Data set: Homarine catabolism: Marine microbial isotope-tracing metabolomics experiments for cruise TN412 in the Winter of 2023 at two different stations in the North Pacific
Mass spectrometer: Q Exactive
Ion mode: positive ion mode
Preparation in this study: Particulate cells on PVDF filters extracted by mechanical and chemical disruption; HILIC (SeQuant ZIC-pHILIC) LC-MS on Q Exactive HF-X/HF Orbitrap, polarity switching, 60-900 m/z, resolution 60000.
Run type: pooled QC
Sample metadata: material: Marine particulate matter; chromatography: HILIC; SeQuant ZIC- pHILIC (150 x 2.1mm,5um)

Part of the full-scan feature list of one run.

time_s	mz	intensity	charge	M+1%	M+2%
591	123.067	4.0e5	-	-	-
591	136.087	3.9e5	-	-	-
591	89.072	3.7e5	-	-	-
593	198.089	1.1e6	1	6	-
594	164.092	1.3e6	1	7	-
594	152.071	7.6e5	1	8	17
595	438.160	6.3e5	1	17	-
595	367.094	4.4e5	-	-	-
598	97.992	3.8e5	-	-	-
599	182.094	5.9e5	1	9	-
600	123.041	2.0e6	1	13	16
600	98.072	1.0e6	-	-	-
600	112.087	8.4e5	-	-	-
600	110.072	5.3e5	-	-	-
600	97.077	5.1e5	-	-	-
600	73.077	5.1e5	-	-	-
600	137.082	4.4e5	-	-	-
600	140.082	4.1e5	-	-	-
602	164.067	5.7e5	-	-	-
602	92.037	5.7e5	-	-	-
602	83.061	5.3e5	-	-	-
606	143.082	3.1e6	1	9	2
608	132.102	8.3e7	1	7	-
608	277.090	8.4e5	1	14	-
608	133.099	5.8e5	1	11	-
608	166.086	5.0e5	1	16	-
609	73.077	4.0e6	-	-	-
609	98.072	2.6e6	-	-	-
609	101.071	1.9e6	-	-	-
609	112.087	1.7e6	-	-	-
609	80.948	9.8e5	-	-	-
609	97.077	9.2e5	-	-	-
609	83.061	8.7e5	-	-	-
609	87.092	7.6e5	-	-	-
609	110.072	6.5e5	-	-	-
609	124.087	6.3e5	-	-	-
609	85.077	4.6e5	-	-	-
609	117.066	4.6e5	-	-	-
609	75.056	4.3e5	-	-	-
609	62.983	4.1e5	-	-	-
609	122.072	3.8e5	-	-	-
609	126.066	3.7e5	-	-	-
611	182.081	3.8e5	-	-	-
612	92.037	7.3e5	-	-	-
612	160.097	6.6e5	1	9	-
616	246.097	3.4e6	1	13	1
616	73.077	7.0e5	-	-	-
618	176.128	4.5e5	-	-	-
619	212.095	1.5e7	1	8	-
623	135.047	2.3e7	1	6	5
623	162.112	4.7e6	1	7	1
624	179.074	7.1e5	-	-	-
624	92.037	5.8e5	-	-	-
625	134.081	1.7e6	1	7	-
628	146.118	4.6e6	1	7	-
628	145.061	3.2e6	1	6	1
630	271.129	8.7e5	-	-	-
633	329.134	4.1e5	-	-	-
634	129.066	2.6e6	1	7	-
635	236.149	1.9e7	1	12	1
635	98.072	8.5e5	-	-	-
635	112.087	7.4e5	-	-	-
635	73.077	6.3e5	-	-	-
635	80.948	5.1e5	-	-	-
635	97.077	4.8e5	-	-	-
635	110.072	4.0e5	-	-	-
635	124.087	3.9e5	-	-	-
640	83.061	4.9e5	-	-	-
645	98.072	5.4e5	-	-	-
645	101.071	4.4e5	-	-	-
647	272.134	1.9e6	1	10	2
649	255.107	9.8e5	-	-	-
651	329.134	1.0e6	1	13	2
652	266.160	5.2e5	1	14	-
652	156.032	4.8e5	1	4	-
652	159.076	4.1e5	1	10	-
655	92.037	5.4e5	-	-	-
658	190.107	1.4e6	1	9	-
659	90.055	4.0e5	-	-	-
661	247.058	4.1e6	1	9	2
661	98.985	8.2e5	-	-	-
663	176.128	1.5e6	1	10	-
663	169.093	1.0e6	-	-	-
665	94.046	4.0e5	-	-	-
669	713.067	8.0e6	1	13	80
669	446.054	9.4e5	-	-	-
669	499.057	9.0e5	1	8	78
669	179.041	7.2e5	-	-	-
669	177.044	6.9e5	-	-	-
669	497.060	6.4e5	1	12	-
669	393.050	4.3e5	-	-	-
670	711.070	6.8e6	1	14	-
670	717.061	3.6e6	1	9	42
670	709.073	3.2e6	1	14	-
670	338.050	1.3e6	-	-	-
670	340.047	1.0e6	-	-	-
670	707.076	8.7e5	-	-	-
670	444.057	8.3e5	1	25	-
670	552.060	7.6e5	-	-	-
670	553.059	7.0e5	-	-	-
670	554.057	6.5e5	1	57	43
670	336.053	6.3e5	-	-	-
670	192.123	5.3e5	-	-	-
670	721.055	4.8e5	-	-	-
670	391.053	4.4e5	-	-	-
670	285.047	4.3e5	-	-	-
670	342.044	4.0e5	-	-	-
671	448.051	6.2e5	-	-	-
671	551.062	5.7e5	-	-	-
674	347.145	4.7e5	1	17	-
675	92.037	5.3e5	-	-	-
677	181.109	7.2e5	-	-	-
677	120.066	6.2e5	1	5	-
678	252.144	3.3e7	1	11	1
678	176.092	1.2e6	1	16	5
678	141.006	3.6e5	1	12	41
679	80.948	3.7e5	-	-	-
681	190.107	8.0e5	1	8	-
687	193.053	3.9e6	1	8	4
687	296.046	6.4e5	-	-	-
687	98.072	3.6e5	-	-	-
688	179.074	9.1e6	1	8	5
688	117.055	8.8e5	1	6	-
688	124.041	5.0e5	-	-	-
688	73.077	4.3e5	-	-	-
691	245.113	9.4e6	1	11	1
691	125.038	5.4e5	-	-	-
692	269.105	6.2e5	1	14	5
692	110.072	4.5e5	-	-	-
693	156.077	1.1e6	1	7	-
694	90.056	2.5e6	1	4	1
694	126.022	1.5e6	1	2	5
696	206.102	1.4e6	1	9	-
696	118.087	7.0e5	-	-	-
696	90.092	6.0e5	1	3	-
697	132.077	3.5e6	1	5	-
698	258.110	3.5e7	1	9	1
698	280.092	3.5e6	1	9	2
699	367.094	1.3e6	1	6	-
699	104.107	1.3e6	1	6	-
699	234.077	1.1e6	1	10	8
700	139.018	7.6e5	-	-	-
701	83.061	4.7e5	-	-	-
702	203.053	1.1e6	1	8	-
703	303.119	6.8e5	1	16	-
703	309.041	4.1e5	-	-	-
705	209.048	7.0e6	1	7	5
710	74.097	1.2e6	1	5	-
711	275.071	5.4e6	1	9	5
712	282.118	7.0e5	1	14	3
715	147.076	6.5e6	1	7	1
715	130.050	4.0e6	1	6	1
715	84.045	9.6e5	1	6	3
715	148.074	6.1e5	1	7	-
716	286.113	7.1e5	1	11	-
716	291.069	4.9e5	1	10	-
717	83.061	4.6e5	-	-	-
718	333.129	6.1e6	1	13	3
725	128.954	1.1e6	-	-	-
728	186.944	4.1e5	1	15	-
733	365.106	4.2e5	1	13	-
735	90.056	6.8e5	1	4	-
738	104.071	2.3e6	1	4	-
738	148.061	1.0e6	1	7	-
738	86.061	3.8e5	-	-	-
743	106.050	5.0e5	1	6	-
748	76.040	5.9e5	1	3	-
748	216.063	3.8e5	-	-	-
750	83.061	4.0e5	-	-	-
752	175.071	4.6e5	1	9	-
757	246.156	4.2e5	1	11	-
758	92.037	4.6e5	-	-	-
759	148.060	1.8e7	1	6	1
759	130.050	3.9e6	1	7	2
759	84.045	2.8e6	1	7	1
759	153.077	1.2e6	-	-	-
759	149.058	1.1e6	1	12	7
759	102.055	8.3e5	1	7	-
759	192.024	4.3e5	1	9	-
759	234.077	1.2e6	1	8	7
759	154.074	9.8e5	-	-	-
763	176.103	5.0e5	-	-	-
766	336.096	1.4e6	1	10	2
768	83.061	4.2e5	-	-	-
769	184.073	3.4e6	1	6	1
769	162.076	4.4e5	1	9	-
770	100.025	3.9e5	-	-	-
770	217.068	3.7e5	1	7	-
775	134.045	6.3e5	1	5	-
779	104.071	6.1e5	-	-	-
779	83.061	4.0e5	-	-	-
780	104.107	1.3e6	1	7	-
783	186.944	3.7e5	-	-	-
787	92.037	4.8e5	-	-	-
789	128.954	2.3e6	-	-	-
789	62.982	8.3e5	-	-	-
801	83.061	5.2e5	-	-	-
821	83.061	5.1e5	-	-	-
824	62.061	6.3e5	-	-	-
828	94.046	3.6e5	-	-	-
836	92.037	3.6e5	-	-	-
848	100.025	3.8e5	-	-	-
852	164.067	1.7e6	-	-	-
852	139.018	1.3e6	-	-	-
852	83.061	6.6e5	1	6	-
856	124.041	6.1e5	-	-	-
859	141.051	9.3e5	-	-	-
869	125.038	7.0e5	-	-	-
871	82.014	5.6e5	-	-	-
878	92.037	3.6e5	-	-	-
881	100.025	4.6e5	1	14	17
897	338.342	5.6e5	-	-	-
897	276.196	4.7e5	1	20	-
901	133.028	1.1e7	1	0	5
901	363.016	1.8e6	-	-	-
901	230.995	1.7e6	-	-	-
901	593.004	1.6e6	1	11	21
901	707.998	1.1e6	1	18	31
901	276.965	6.6e5	-	-	-
901	137.983	5.9e5	-	-	-
901	822.992	5.8e5	1	31	38
901	250.018	4.8e5	-	-	-
901	252.977	3.6e5	-	-	-
902	248.022	5.2e6	-	-	-
902	478.010	1.4e6	1	6	19
902	202.997	1.4e6	1	11	15
902	465.926	9.9e5	1	17	28
902	350.932	4.6e5	1	17	27
902	580.920	3.8e5	1	22	39
903	292.942	4.7e5	-	-	-
903	94.046	4.7e5	-	-	-
903	221.008	4.4e5	-	-	-
903	366.910	4.1e5	-	-	-
903	391.959	3.8e5	1	20	29
907	218.975	5.8e5	-	-	-
910	92.037	3.7e5	-	-	-
912	244.024	9.1e5	-	-	-
912	118.087	5.7e5	-	-	-
912	83.061	5.3e5	-	-	-
912	265.004	4.4e5	-	-	-
918	250.988	7.5e6	-	-	-
920	118.087	5.1e5	-	-	-
920	268.014	5.1e5	-	-	-
926	92.037	3.8e5	-	-	-
931	296.046	5.1e5	1	5	-
945	104.071	4.0e5	-	-	-
948	94.046	4.0e5	-	-	-
956	104.071	3.9e5	-	-	-
965	164.067	1.7e6	-	-	-
965	83.061	6.1e5	1	6	-
966	98.072	3.6e5	1	6	-
969	139.018	1.3e6	-	-	-
989	367.094	7.0e5	1	7	-
994	118.087	4.1e5	-	-	-
1000	61.040	4.1e5	-	-	-
1005	118.087	4.1e5	-	-	-
1011	104.071	3.6e5	-	-	-
1033	104.071	3.7e5	1	7	-
1036	118.087	4.3e5	-	-	-
1052	128.954	5.0e5	-	-	-
1063	104.071	3.6e5	-	-	-
1082	118.087	3.7e5	-	-	-
1089	118.065	1.8e6	-	-	-
1101	118.087	4.2e5	-	-	-
1108	118.087	4.0e5	-	-	-
1117	118.087	3.9e5	-	-	-
1127	104.071	3.8e5	-	-	-
1148	257.933	1.5e6	-	-	-
1164	175.119	1.7e6	-	-	-
1227	367.094	3.6e5	-	-	-
1268	75.056	3.7e5	-	-	-
1287	75.056	3.9e5	-	-	-
1329	128.954	6.7e5	-	-	-
1329	118.087	3.8e5	-	-	-
1360	75.056	3.9e5	-	-	-
1366	128.954	5.2e5	-	-	-
1374	95.050	3.7e5	-	-	-
1391	124.041	6.4e5	-	-	-
1394	123.041	5.1e6	-	-	-
1394	141.051	1.4e6	1	4	15
1398	125.038	7.4e5	-	-	-
1415	74.061	4.4e5	-	-	-
1420	74.061	4.4e5	-	-	-
1430	97.992	2.1e6	-	-	-
1444	82.014	1.2e6	-	-	-
1444	85.077	5.4e5	-	-	-
1444	82.538	4.1e5	-	-	-
1445	141.000	1.0e6	-	-	-
1450	100.025	1.7e6	-	-	-
1450	82.538	4.0e5	-	-	-
1451	124.043	5.1e5	-	-	-
1452	75.056	5.6e5	-	-	-
1459	61.040	8.4e5	-	-	-
1465	95.050	1.2e6	-	-	-
1465	125.038	4.6e5	-	-	-
1466	114.092	7.2e5	-	-	-
1469	158.027	2.4e6	-	-	-
1473	120.972	7.9e5	-	-	-
1474	214.090	3.2e7	1	10	4
1474	231.116	3.1e6	-	-	-
1474	122.007	7.4e5	1	15	17
1474	96.958	6.0e5	-	-	-
1474	162.929	8.4e5	-	-	-
1474	82.538	4.9e5	-	-	-
1475	60.045	1.0e6	-	-	-
1475	74.097	5.3e5	-	-	-
1477	186.944	1.7e6	1	15	-
1477	202.922	1.1e6	-	-	-
1478	226.936	1.1e6	-	-	-
1478	85.077	9.7e5	-	-	-
1481	268.893	7.5e5	-	-	-
1481	464.844	4.6e5	-	-	-
1482	292.908	1.3e6	1	14	-
1483	119.082	6.8e5	-	-	-
1483	308.886	4.7e5	-	-	-
1483	398.873	3.7e5	-	-	-
1484	358.880	7.5e5	-	-	-
1488	74.061	1.7e6	-	-	-
1488	85.077	1.3e6	-	-	-
1488	64.017	8.0e5	-	-	-
1488	75.056	7.3e5	-	-	-
1488	101.071	5.5e5	-	-	-
1488	103.087	5.2e5	-	-	-
1488	119.082	3.9e5	-	-	-
1489	60.045	1.2e6	-	-	-
1490	413.874	1.0e6	-	-	-
1490	487.868	5.6e5	1	46	-
1491	579.866	1.9e6	1	13	-
1491	506.875	1.2e6	-	-	-
1491	561.828	6.6e5	-	-	-
1491	717.332	6.2e5	-	-	-
1491	499.828	4.6e5	-	-	-
1491	549.367	4.6e5	-	-	-
1491	465.887	4.4e5	-	-	-
1491	477.846	4.0e5	-	-	-
1491	170.950	3.7e5	-	-	-
1491	645.811	3.6e5	-	-	-
1492	296.918	1.1e7	1	4	2
1492	424.865	8.0e6	1	7	-
1492	674.839	3.6e6	-	-	-
1492	590.857	3.1e6	-	-	-
1492	601.848	2.9e6	1	16	-
1492	358.919	2.7e6	-	-	-
1492	621.857	2.4e6	1	17	-
1492	778.831	2.4e6	-	-	-
1492	274.936	2.1e6	-	-	-
1492	358.893	1.8e6	-	-	-
1492	235.921	1.7e6	-	-	-
1492	747.831	1.6e6	-	-	-
1492	853.795	1.5e6	1	16	-
1492	539.847	1.3e6	-	-	-
1492	393.864	1.2e6	-	-	-
1492	537.875	1.1e6	-	-	-
1492	862.813	1.1e6	-	-	-
1492	633.851	9.6e5	-	-	-
1492	276.915	8.1e5	-	-	-
1492	550.838	7.7e5	-	-	-
1492	541.819	6.1e5	-	-	-
1492	622.358	5.5e5	2	74	-
1492	169.950	4.6e5	-	-	-
1492	706.340	4.5e5	-	-	-
1492	398.885	4.1e5	-	-	-
1492	560.358	4.0e5	2	48	-
1492	528.888	3.6e5	-	-	-
1493	208.939	3.5e6	-	-	-
1493	442.901	1.3e6	-	-	-
1493	791.794	5.8e5	-	-	-
1495	234.918	6.8e7	-	-	-
1495	168.946	3.4e7	-	-	-
1495	318.900	1.4e7	1	4	2
1495	654.830	4.9e6	1	12	5
1495	789.821	1.3e6	-	-	-
1495	581.838	1.1e6	-	-	-
1495	455.865	9.4e5	-	-	-
1495	804.758	5.8e5	-	-	-
1495	591.358	4.9e5	2	73	-
1495	381.904	4.4e5	-	-	-
1495	771.785	4.0e5	-	-	-
1495	625.800	3.9e5	-	-	-
1495	634.852	3.6e5	-	-	-
1495	128.954	2.6e8	1	1	1
1495	274.910	5.0e7	-	-	-
1495	380.875	1.3e7	-	-	-
1495	446.847	9.8e6	-	-	-
1495	632.848	8.7e6	-	-	-
1495	548.866	8.0e6	1	10	-
1495	800.813	5.3e6	1	13	-
1495	610.866	4.1e6	1	8	8
1495	508.847	3.7e6	-	-	-
1495	236.072	3.3e6	-	-	-
1495	530.830	2.8e6	-	-	-
1495	559.857	2.4e6	-	-	-
1495	727.821	2.4e6	1	17	-
1495	663.848	2.3e6	-	-	-
1495	842.804	2.1e6	1	24	-
1495	528.856	1.9e6	-	-	-
1495	612.839	1.8e6	-	-	-
1495	705.840	1.8e6	1	14	-
1495	658.775	1.6e6	-	-	-
1495	314.903	1.5e6	-	-	-
